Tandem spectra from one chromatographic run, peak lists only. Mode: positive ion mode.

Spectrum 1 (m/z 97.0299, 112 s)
97.0088 999

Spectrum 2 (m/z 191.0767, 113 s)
191.0740 999
162.0120 524
143.9956 387
84.9603 276
163.0128 229
174.9677 208
102.9763 189
155.1094 181
156.9708 181
136.0350 172

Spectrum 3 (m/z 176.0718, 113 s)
176.0708 999
154.0569 97
158.0024 74
156.9672 35
132.0445 34
138.9662 20
125.0049 17
158.9704 17
100.9927 15
107.0498 14

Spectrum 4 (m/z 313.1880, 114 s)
313.1865 999
294.9172 847
101.0621 558
258.8943 378
151.0967 292
225.1334 290
133.0887 246
296.0979 234
281.7677 218
172.9687 212

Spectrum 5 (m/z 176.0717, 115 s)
176.0703 999
154.0575 155
132.0442 145
156.9761 34
155.0601 27
163.0310 21
146.0206 17
157.9998 15
151.9776 14
145.9470 14

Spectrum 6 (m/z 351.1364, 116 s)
351.1397 999
333.0886 200
85.0279 170
329.8846 166
292.0949 163
219.0545 162
263.0760 156
169.1431 152
314.3628 149
349.1808 146

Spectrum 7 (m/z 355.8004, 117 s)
355.7970 999
349.7899 298
184.1180 266
183.1144 177
275.0945 129
340.7937 126
195.0712 125
130.0506 116
274.8953 96
299.0341 94

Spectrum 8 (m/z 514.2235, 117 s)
235.0930 999
148.0605 381
505.7198 376
377.1565 259
514.2236 257
308.1337 238
471.2556 220
341.3922 217
391.6556 212
363.1282 210

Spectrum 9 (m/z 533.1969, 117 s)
533.1933 999
506.8196 278
397.1242 242
468.6794 240
498.4789 237
524.6928 219
389.8283 215
391.1340 214
467.0068 210
445.6741 209

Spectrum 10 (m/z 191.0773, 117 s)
191.0739 999
160.0551 382
138.0452 285
143.9959 263
174.9760 194
144.0982 165
147.0484 122
110.0359 96
169.0678 92
119.0315 77

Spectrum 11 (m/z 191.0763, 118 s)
191.0743 999
144.1062 215
132.0447 160
169.0632 155
174.9722 130
138.0433 127
160.0563 107
145.0576 107
162.0084 100
147.0503 98

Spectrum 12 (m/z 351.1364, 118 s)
351.1380 999
349.1774 226
282.7628 138
225.8593 126
261.9192 118
116.0718 110
296.0920 110
316.1234 110
212.9861 107
318.9727 102

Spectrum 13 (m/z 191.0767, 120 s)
144.1025 999
191.0789 785
160.0556 176
174.9731 130
161.0607 124
143.9986 112
156.9937 107
173.0967 102
162.0086 97
84.9613 94

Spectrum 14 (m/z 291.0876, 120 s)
139.0387 999
291.0885 765
157.0868 559
289.1271 543
282.0781 278
120.0797 263
123.0458 258
207.0664 220
264.0742 217
196.9098 199

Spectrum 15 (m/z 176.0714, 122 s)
176.0706 999
154.0570 147
132.0425 38
125.0036 17
158.9729 15
156.9742 14
141.0502 13
144.0519 12
153.0564 12
144.1017 12

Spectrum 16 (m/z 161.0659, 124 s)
161.0653 999
139.0525 180
148.0568 66
126.0442 36
143.9960 27
100.9939 26
137.0126 20
117.0381 14
145.0179 13
84.9600 11

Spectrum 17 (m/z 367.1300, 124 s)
321.1219 999
322.1274 153
277.0949 126
233.0710 107
251.0800 78
189.0425 71
207.0540 57
295.1069 40
365.1788 32
278.1015 20

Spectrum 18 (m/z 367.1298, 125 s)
321.1227 999
277.0947 140
322.1275 132
251.0784 100
233.0721 82
189.0437 73
207.0533 48
367.1270 36
278.0992 21

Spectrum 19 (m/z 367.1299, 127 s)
321.1223 999
277.0979 179
233.0708 102
322.1270 98
251.0811 81
189.0435 65
207.0572 60
367.1267 46
323.1365 24
295.1050 23

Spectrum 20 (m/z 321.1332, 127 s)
321.1306 999
136.0771 173
319.1293 34
95.0829 34
278.0981 33
158.1197 26
207.0560 21
121.0664 21
271.9187 20
205.9199 20

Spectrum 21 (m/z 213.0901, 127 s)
213.0891 999
160.0578 157
154.0600 90
195.1233 58
191.0732 57
132.0466 54
152.9505 52
191.9354 49
176.0565 45
167.0657 43

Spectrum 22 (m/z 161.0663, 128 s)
161.0652 999
139.0517 149
148.0583 36
126.0447 34
117.0402 24
145.0197 16
143.9973 15
140.0534 10
100.9926 9
137.0116 7

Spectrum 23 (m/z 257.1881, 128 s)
257.1862 999
158.1203 122
156.1391 117
86.0995 37
95.0859 29
123.0814 26
159.1195 26
234.9578 25
252.9586 22
161.0674 21

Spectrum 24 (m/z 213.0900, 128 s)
213.0881 999
160.0582 156
182.0669 62
147.0488 61
209.9565 59
193.9797 44
93.0125 43
191.0801 41
175.0330 39
191.9407 39

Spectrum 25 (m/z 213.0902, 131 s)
213.0893 999
160.0578 273
182.0675 85
138.0515 48
146.0406 45
193.9474 45
194.0725 43
191.9465 42
133.9776 41
125.0369 41

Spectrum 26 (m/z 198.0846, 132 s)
198.0834 999
176.0696 217
154.0564 142
189.0421 22
145.0523 18
174.9852 12
123.0390 11
193.0347 11
176.9878 10
132.0423 10

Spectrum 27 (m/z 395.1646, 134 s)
395.1632 999
351.1356 111
307.1088 94
219.0568 91
317.0999 72
245.0786 58
175.0260 56
352.1302 52
343.0405 52
348.6687 50

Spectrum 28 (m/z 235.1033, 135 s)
235.1013 999
213.0876 72
216.9430 66
219.0547 61
167.0638 40
198.9277 39
182.0719 38
191.0681 25
154.0588 25
145.0208 21

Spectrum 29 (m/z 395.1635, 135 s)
395.1605 999
393.1732 188
233.1664 110
263.0808 100
307.1106 94
351.1271 93
371.8463 88
375.7288 87
261.1551 82
331.2599 78

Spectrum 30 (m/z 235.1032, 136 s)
235.1018 999
160.0597 87
191.0774 41
204.0815 39
189.0389 38
145.0187 35
182.0696 34
213.0903 33
167.0665 32
207.0288 25

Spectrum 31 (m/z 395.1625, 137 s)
395.1597 999
235.1020 221
324.0641 136
351.0764 133
219.0494 121
160.0656 117
188.0933 107
357.6887 107
166.0135 105
341.1405 100

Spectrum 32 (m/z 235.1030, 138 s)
235.1011 999
182.0705 400
160.0600 162
204.0841 154
219.0505 99
216.9431 79
189.0771 78
138.0444 70
209.0688 59
207.0541 58

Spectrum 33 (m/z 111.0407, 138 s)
88.0254 999
100.0327 388
99.0093 259
108.0194 244
111.0420 209
80.0219 194
83.9448 179
75.0100 116

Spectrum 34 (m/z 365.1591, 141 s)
365.1578 999
363.1623 165
321.1215 31
305.1605 29
353.8224 25
326.1156 20
133.0858 18
359.8723 17
327.2220 17
244.1468 16

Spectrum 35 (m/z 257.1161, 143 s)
257.1152 999
235.1003 106
204.0830 92
182.0701 47
213.0887 36
160.0587 36
219.0545 35
239.1493 31
189.0730 29
167.0667 20

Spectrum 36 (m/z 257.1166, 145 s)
257.1153 999
204.0843 120
182.0699 104
189.0755 59
213.0896 41
145.0507 34
183.0751 33
167.0693 28
160.0593 27
235.0995 25

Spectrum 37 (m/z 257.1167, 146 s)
257.1154 999
182.0720 130
204.0832 100
235.1004 95
167.0642 83
160.0580 49
137.0619 38
197.0659 38
254.9623 37
240.1562 32

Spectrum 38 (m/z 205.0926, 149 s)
205.0913 999
183.0780 206
161.0656 100
139.0523 34
189.0450 32
163.0255 10
148.0547 8
145.0227 7
162.0654 7
174.0754 5

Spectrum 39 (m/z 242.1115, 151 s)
242.1092 999
189.0758 123
167.0661 83
174.0717 61
195.0373 53
145.0505 32
194.9093 32
205.0488 29
226.1129 28
211.0406 27

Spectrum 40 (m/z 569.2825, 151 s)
569.2780 999
538.2561 15
537.2539 14
465.5634 9
522.6044 8
495.3472 8
284.0935 8
464.6586 8
186.1253 7
172.1086 7

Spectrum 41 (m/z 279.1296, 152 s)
279.1282 999
86.0978 365
204.0827 290
182.0691 161
189.0782 134
226.0968 92
167.0635 90
257.1104 65
211.0896 59
251.0741 50

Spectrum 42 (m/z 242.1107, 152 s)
242.1098 999
167.0658 309
220.0938 194
145.0530 178
189.0828 117
152.0597 105
181.0374 81
148.0592 60
177.0213 56
212.9829 56

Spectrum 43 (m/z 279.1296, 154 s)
279.1293 999
204.0854 307
167.1000 200
194.9110 155
219.0561 145
231.9353 143
240.9886 100
122.0311 98
176.8977 94
262.0665 92

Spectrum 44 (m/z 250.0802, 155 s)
250.0795 999
107.0502 280
193.0606 211
205.0513 172
239.0580 154
115.0419 142
177.0052 134
137.0308 130
154.0458 115
184.0590 110

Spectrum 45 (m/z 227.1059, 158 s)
227.1055 999
184.9668 240
207.0527 168
112.9958 97
182.1138 86
210.0757 82
225.0651 80
191.9359 75
213.0426 59
206.9502 37

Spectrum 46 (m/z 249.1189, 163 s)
249.1172 999
227.1042 229
161.0679 53
205.0924 52
233.0735 44
187.0758 43
159.0782 39
207.0549 39
189.0439 38
230.9333 32

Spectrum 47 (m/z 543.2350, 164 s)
497.2276 999
543.2430 248
498.2602 212
498.2219 199
540.2760 170
325.2682 166
495.0338 161
143.1146 149
404.4866 147
326.0931 142

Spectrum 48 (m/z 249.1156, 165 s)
249.1116 999
238.1549 312
165.0049 283
165.0789 283
203.9180 278
185.9051 275
191.1077 256
133.0152 246
236.9636 243
220.1705 235

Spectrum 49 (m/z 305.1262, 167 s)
282.1209 999
233.0694 323
277.0915 122
207.0627 108
189.0446 99
251.0751 78
264.0231 77
269.1461 69
287.0931 68
228.0447 61

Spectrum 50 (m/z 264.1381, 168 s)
217.0962 999
89.0615 927
228.1250 895
243.1725 870
236.0715 854
176.0734 782
157.0821 725
201.1193 717
244.9014 709
175.0511 701

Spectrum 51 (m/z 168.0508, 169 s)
159.0451 999
168.0478 700
121.9824 668
120.0825 630
157.0446 522
102.9695 477
85.9633 471
138.9882 426
151.0273 331
128.0361 235

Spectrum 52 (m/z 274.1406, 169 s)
274.1395 999
234.9569 607
260.9149 334
253.0574 293
223.9302 278
252.9619 276
238.9511 265
181.0477 233
198.9012 233
242.9096 208

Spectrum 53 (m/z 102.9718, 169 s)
84.9603 999
102.9704 825
88.0254 629
80.0215 316
97.0298 282
100.1367 76

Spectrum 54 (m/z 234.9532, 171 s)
234.9534 999
198.9280 162
219.0556 152
216.9460 142
207.0558 134
209.0779 111
228.9781 103
207.0357 93
232.9258 90
148.9883 86

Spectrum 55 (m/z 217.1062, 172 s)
217.1045 999
157.0819 64
153.0646 41
209.0820 39
126.9546 34
139.0157 31
188.9729 29
151.0251 29
191.0582 29
209.0014 18

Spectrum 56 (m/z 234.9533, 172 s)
234.9509 999
219.0560 318
209.0704 185
216.9392 184
198.9300 179
213.0961 132
219.1020 121
164.9304 118
173.0441 116
175.9257 115

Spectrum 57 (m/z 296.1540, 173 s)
296.1533 999
294.1488 101
123.1153 36
181.0545 33
263.1059 33
272.1371 31
208.0571 27
276.9013 26
199.0853 24
286.0650 23

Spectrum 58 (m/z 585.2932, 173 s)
585.2872 999
583.2924 266
525.2831 53
582.9629 41
293.1446 40
531.2515 39
173.1395 38
523.8465 33
539.2408 30
339.9095 29

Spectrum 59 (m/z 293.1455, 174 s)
157.0833 999
293.1488 614
277.0940 366
271.1362 267
271.1499 230
257.0880 185
205.1453 176
284.0948 166
89.0560 163
233.0732 163

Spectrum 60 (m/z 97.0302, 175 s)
78.9977 999

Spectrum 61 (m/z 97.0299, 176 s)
97.0265 999
88.5218 820

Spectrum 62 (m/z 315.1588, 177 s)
315.1575 999
293.1429 146
233.0723 79
251.0811 67
277.0931 65
207.0555 43
240.1118 38
271.1296 35
249.1165 32
189.0432 29

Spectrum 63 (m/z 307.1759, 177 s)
133.0871 999
305.1618 649
89.0622 647
283.1768 350
239.1532 333
188.1008 293
217.0886 256
181.0481 212
177.1126 210
221.1458 155

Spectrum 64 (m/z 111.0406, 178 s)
97.0283 999
96.0098 414
108.9636 342
79.0215 114

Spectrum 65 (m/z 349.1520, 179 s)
202.1076 999
329.8842 898
321.1216 623
277.1030 593
183.0124 508
89.0632 478
260.1133 478
327.1447 478
203.0944 474
305.0520 470

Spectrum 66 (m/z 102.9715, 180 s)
84.9605 999
90.5261 204
102.9710 133

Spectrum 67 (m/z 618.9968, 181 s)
618.9925 999
612.6592 234
129.1041 199
482.2575 134
205.1200 118
229.1142 109
203.0677 103
187.1067 101
352.1617 100
286.1824 96

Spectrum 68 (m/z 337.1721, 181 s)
337.1699 999
315.1565 125
233.0699 50
189.0439 46
277.0971 46
133.0867 45
218.0975 40
207.0536 36
329.1850 31
315.6583 28

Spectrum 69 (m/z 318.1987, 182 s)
133.0872 999
89.0599 734
177.1124 488
297.0983 324
240.0822 164
90.0638 104
239.1499 97
315.1114 81
222.0802 79
258.0814 76

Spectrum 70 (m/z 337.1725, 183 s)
337.1700 999
233.0701 120
315.1578 80
315.6583 68
293.1415 68
218.1023 60
133.0905 59
251.0801 46
311.0339 43
196.0846 37

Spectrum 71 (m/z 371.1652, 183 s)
348.1597 999
348.6629 438
356.2188 397
214.1156 333
321.1189 165
324.1075 164
327.2133 160
336.8861 160
156.0756 152
194.9412 151

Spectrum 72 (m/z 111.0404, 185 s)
79.0168 999
88.0226 919
97.0275 872
99.0158 380
90.0023 344
91.0280 337
97.0019 127
100.0740 98

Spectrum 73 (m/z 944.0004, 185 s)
943.9960 999
403.2151 111
691.6862 93
721.7947 88
734.1793 87
772.1627 86
365.1424 83
734.6069 81
564.7144 75
593.1506 74

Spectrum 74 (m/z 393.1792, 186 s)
370.1744 999
370.6772 464
233.0708 268
251.0786 242
277.0942 229
207.0546 141
189.0449 134
371.1761 79
359.1872 73
348.1605 62

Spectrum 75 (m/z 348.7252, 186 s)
133.0856 999
89.0619 430
177.1126 392
166.0922 333
188.1024 157
199.1292 142
195.1268 130
283.1768 112
243.1530 110
327.1977 105

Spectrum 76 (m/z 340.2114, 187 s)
133.0865 999
327.1962 270
102.0642 246
177.1151 240
252.9860 235
318.8683 233
142.0925 229
270.9665 229
289.1381 201
227.1433 198

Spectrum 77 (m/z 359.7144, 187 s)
227.1764 999
199.1810 493
89.0599 448
337.1647 357
228.1717 259
189.0434 219
263.0817 199
351.2044 162
290.9080 158
245.0650 153

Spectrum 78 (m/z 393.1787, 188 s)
370.1707 999
277.1009 313
228.9215 230
251.0757 221
360.1805 221
183.1093 210
391.1769 206
359.6802 203
336.8656 199
351.1433 184

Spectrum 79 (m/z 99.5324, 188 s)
99.0046 999

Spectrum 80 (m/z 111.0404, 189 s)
99.5319 999
90.5246 933
98.5158 594
108.5389 516
88.0221 313
81.5218 289
82.5168 289
87.0062 252
89.5088 239
95.2134 68

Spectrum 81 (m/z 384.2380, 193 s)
133.0865 999
89.0602 561
177.1124 490
221.1381 128
155.1010 118
199.1263 98
107.0722 71
283.1781 70
124.0811 61
164.1049 57

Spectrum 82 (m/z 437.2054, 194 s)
414.2065 999
414.7033 990
435.1902 956
177.1129 419
429.2288 404
263.0969 390
263.1249 388
331.1759 376
348.6578 339
418.2321 327

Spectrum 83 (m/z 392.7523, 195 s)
89.0646 999
133.0861 831
372.8964 624
257.0757 477
318.8639 438
214.0035 435
288.1475 428
319.1672 396
307.1667 371
361.0426 365

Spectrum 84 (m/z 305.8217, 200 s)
262.1949 999
277.1674 991
251.1426 980
196.1388 822
259.1533 774
207.1084 757
233.1328 747
240.1742 609
174.1194 483
293.2391 481

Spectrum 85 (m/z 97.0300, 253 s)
88.5243 999
78.9994 717

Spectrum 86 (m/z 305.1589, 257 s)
305.1545 999
126.0425 151
212.9206 117
227.0610 96
267.9264 93
259.1212 87
170.9635 85
299.9058 85
264.2309 85
283.0700 78

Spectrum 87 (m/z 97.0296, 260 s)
79.1414 999

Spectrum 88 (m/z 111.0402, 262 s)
97.0275 999
88.0237 979
79.0188 537
91.0273 275
106.0161 253
100.0317 249
99.0110 208
102.0355 172

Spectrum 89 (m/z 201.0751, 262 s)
201.0734 999
176.9871 159
91.0604 127
174.9907 114
163.0648 88
194.9914 75
98.9756 72
182.9812 69
148.0713 44
174.9436 32

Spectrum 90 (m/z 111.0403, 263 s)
88.0231 999
93.9272 855
100.0329 848
97.0429 159

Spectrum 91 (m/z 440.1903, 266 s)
440.1888 999
431.1854 219
367.0202 118
232.9980 92
186.9909 85
275.0055 74
431.6827 69
349.0080 64
214.9862 64
235.1719 58

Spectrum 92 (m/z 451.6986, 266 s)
440.1875 999
440.6903 562
431.1835 192
441.1896 161
311.0262 140
432.1816 128
186.9928 125
449.2596 115
214.9925 113
449.7722 113

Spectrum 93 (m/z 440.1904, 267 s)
440.1913 999
357.2402 407
156.0775 401
266.1355 373
420.5076 340
351.3715 323
299.1940 317
387.8589 295
161.1171 292
397.8105 292

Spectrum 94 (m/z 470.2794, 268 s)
470.2820 999
467.7736 163
103.0771 159
147.1014 122
337.0974 74
118.0830 73
467.8792 62
125.0968 61
161.1138 58
169.1274 58

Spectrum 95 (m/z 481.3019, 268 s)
103.0745 999
464.8683 501
428.8549 407
117.0891 320
446.8613 268
426.8336 257
131.1060 244
221.1356 237
478.2653 223
89.0666 221

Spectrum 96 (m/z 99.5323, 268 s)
97.0293 999
88.0239 901
79.0183 468
80.9890 145
90.9680 29

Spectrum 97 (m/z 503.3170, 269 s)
103.0747 999
133.0853 448
147.1008 448
191.1293 359
117.0925 296
503.3153 248
177.1106 200
205.1449 199
165.1182 185
224.1277 175

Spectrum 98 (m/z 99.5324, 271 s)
88.0239 999
97.0294 402
91.0305 217
79.0175 129
82.0260 102

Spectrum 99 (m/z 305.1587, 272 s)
305.1580 999
267.2494 116
133.0689 90
286.9314 61
294.7003 60
269.9206 59
218.1136 58
237.2404 49
272.1489 48
218.8864 46

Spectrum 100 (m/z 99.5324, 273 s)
88.0227 999
97.0269 536
79.0332 219
79.0164 181
89.0186 172
79.0759 53

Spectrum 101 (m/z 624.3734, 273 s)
624.3675 999
621.8850 71
622.0222 67
621.3719 63
622.3983 59
103.0772 49
117.0877 40
233.0731 37
177.1105 29
459.3690 29

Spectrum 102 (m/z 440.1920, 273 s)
440.1912 999
235.1685 400
431.1837 351
103.0733 293
232.9948 190
431.7273 136
432.1834 135
367.0140 130
235.0125 120
311.0306 117

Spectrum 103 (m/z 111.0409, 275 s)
88.0241 999
97.0303 631
79.0198 489
74.9746 428
99.0145 424
96.0111 389
91.0281 380

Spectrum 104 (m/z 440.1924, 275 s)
367.0210 999
440.1919 698
368.9044 669
437.8884 575
425.2662 556
390.1622 551
413.3366 542
306.1656 514
343.8929 495
362.2147 495

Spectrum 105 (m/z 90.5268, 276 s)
88.0234 999
82.4789 230
80.2292 117
80.1876 61

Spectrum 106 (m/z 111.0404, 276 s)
99.5328 999
90.5258 483
98.5140 238
87.0066 180
108.5377 138
74.9287 118
88.0242 96
88.2595 30

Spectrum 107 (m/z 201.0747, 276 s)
201.0740 999
191.1264 145
160.0310 134
198.8707 94
158.0045 72
193.1582 70
184.2057 34

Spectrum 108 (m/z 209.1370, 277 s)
200.1306 999
209.1361 905
191.1223 225
178.0390 75
200.2420 54
207.0299 50
84.9593 48
149.0151 43
183.9312 43
182.9358 42

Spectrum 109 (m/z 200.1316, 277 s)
200.1301 999
191.1239 409
178.0379 81
194.1649 67
164.0773 66
153.0080 65
183.1774 61
160.0334 55
180.9635 47
133.0827 47

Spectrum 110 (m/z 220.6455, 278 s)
200.1293 999
209.1351 650
191.1258 299
218.1403 236
210.1397 51
200.9426 40
211.9917 36
187.1383 35
203.2177 34
190.9222 33

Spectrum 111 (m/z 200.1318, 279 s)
200.1306 999
191.1236 156
180.9572 113
163.0441 110
183.1374 104
174.9788 102
163.9620 94
164.9340 90
182.1107 69
197.0336 69

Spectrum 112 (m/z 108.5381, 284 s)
97.0290 999
88.0264 761
90.9474 548
105.0113 493
100.0351 73

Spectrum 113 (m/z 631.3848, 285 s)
631.3778 999
628.8978 142
628.3743 73
147.1040 64
629.3983 61
103.0792 61
117.0931 56
133.0859 55
517.4811 52
175.0981 50

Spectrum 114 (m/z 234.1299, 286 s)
226.9703 999
187.1074 812
149.0155 779
207.0627 770
211.9908 737
215.2532 737
222.0127 584
178.9320 525
216.9373 525
182.9336 322

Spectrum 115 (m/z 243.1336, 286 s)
153.0836 999
236.1354 945
205.9229 853
105.0721 769
239.9359 707
212.2381 638
193.9364 615
224.9267 576
208.9726 561
160.0303 500

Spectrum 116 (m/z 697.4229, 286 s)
697.4172 999
694.9296 301
133.0841 169
380.7867 136
654.3740 128
435.3055 127
118.0779 120
695.4149 120
295.3263 119
694.5509 108

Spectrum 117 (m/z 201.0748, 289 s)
201.0730 999
191.9475 96
182.9768 42

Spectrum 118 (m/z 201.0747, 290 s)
201.0747 999
164.9274 171
145.0714 125
172.9679 125
152.0213 100
182.9355 97
169.0982 71
155.1243 56
182.9935 46

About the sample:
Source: Homo sapiens
MS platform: maXis
Preparation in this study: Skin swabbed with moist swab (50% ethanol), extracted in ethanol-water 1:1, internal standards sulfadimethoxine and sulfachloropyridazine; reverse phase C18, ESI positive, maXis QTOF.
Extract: ethanol-water 1:1
Clinical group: healthy
Material: facial skin swab
Method: C18 reverse phase, ESI positive, maXis
Data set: Shiseido skin samples
MassIVE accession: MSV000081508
